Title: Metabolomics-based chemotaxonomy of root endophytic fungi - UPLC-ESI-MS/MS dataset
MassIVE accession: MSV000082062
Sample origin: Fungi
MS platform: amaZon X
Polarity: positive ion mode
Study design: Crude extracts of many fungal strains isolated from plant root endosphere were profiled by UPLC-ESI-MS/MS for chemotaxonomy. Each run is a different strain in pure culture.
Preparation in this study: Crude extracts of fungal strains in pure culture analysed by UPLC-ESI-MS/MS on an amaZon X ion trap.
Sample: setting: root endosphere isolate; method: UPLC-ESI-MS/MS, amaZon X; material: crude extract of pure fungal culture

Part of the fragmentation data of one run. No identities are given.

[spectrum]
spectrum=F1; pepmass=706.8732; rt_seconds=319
560.288;100
561.277;31
398.119;28
561.459;9
399.196;6
381.094;4
562.302;3
366.149;2
380.151;2

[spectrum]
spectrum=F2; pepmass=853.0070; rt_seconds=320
706.423;100
707.413;41
398.171;22
708.424;12
399.155;6
380.136;2
381.090;2

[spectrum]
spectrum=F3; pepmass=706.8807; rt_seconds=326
560.308;100
561.304;31
398.163;29
399.140;6
562.312;5
380.166;5
381.149;2

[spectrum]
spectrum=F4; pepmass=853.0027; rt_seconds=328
706.446;100
707.412;44
398.148;19
708.388;11
399.172;5
560.328;5
380.096;3
816.090;3
561.341;3
850.533;3

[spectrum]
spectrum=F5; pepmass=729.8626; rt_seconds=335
373.844;100
711.219;87
391.784;84
710.130;73
666.046;70
358.856;67
392.844;54
712.059;53
396.983;47
394.908;44

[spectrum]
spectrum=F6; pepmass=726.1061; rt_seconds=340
706.210;100
690.141;95
708.148;80
707.157;55
688.194;15
705.303;11
390.895;10
689.198;8
389.883;7
720.502;7

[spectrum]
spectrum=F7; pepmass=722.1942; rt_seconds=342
704.106;100
720.406;88
574.323;65
705.159;31
575.323;29
412.162;20
686.156;19
702.183;16
703.187;11
413.167;11

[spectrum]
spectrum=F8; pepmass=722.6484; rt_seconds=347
704.131;100
634.087;97
705.091;47
635.109;44
678.089;43
388.891;39
387.917;37
371.879;31
686.134;31
660.102;26

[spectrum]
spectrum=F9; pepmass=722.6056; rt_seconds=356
704.122;100
702.126;68
705.110;50
703.157;48
388.888;30
387.905;21
686.149;19
634.020;19
684.133;15
687.080;14

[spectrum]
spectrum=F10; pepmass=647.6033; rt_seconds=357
603.265;100
629.284;96
604.264;42
630.286;37
557.280;34
585.269;24
601.338;22
619.343;20
558.265;14
575.246;12

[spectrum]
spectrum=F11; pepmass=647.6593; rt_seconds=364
490.999;100
603.324;93
492.963;70
629.168;55
629.396;46
627.148;35
506.136;32
611.160;31
630.306;30
604.212;29

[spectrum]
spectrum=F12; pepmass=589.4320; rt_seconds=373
322.030;100
393.005;66
209.000;21
323.032;18
381.016;16
181.030;14
267.949;13
570.198;10
393.987;6
210.036;6
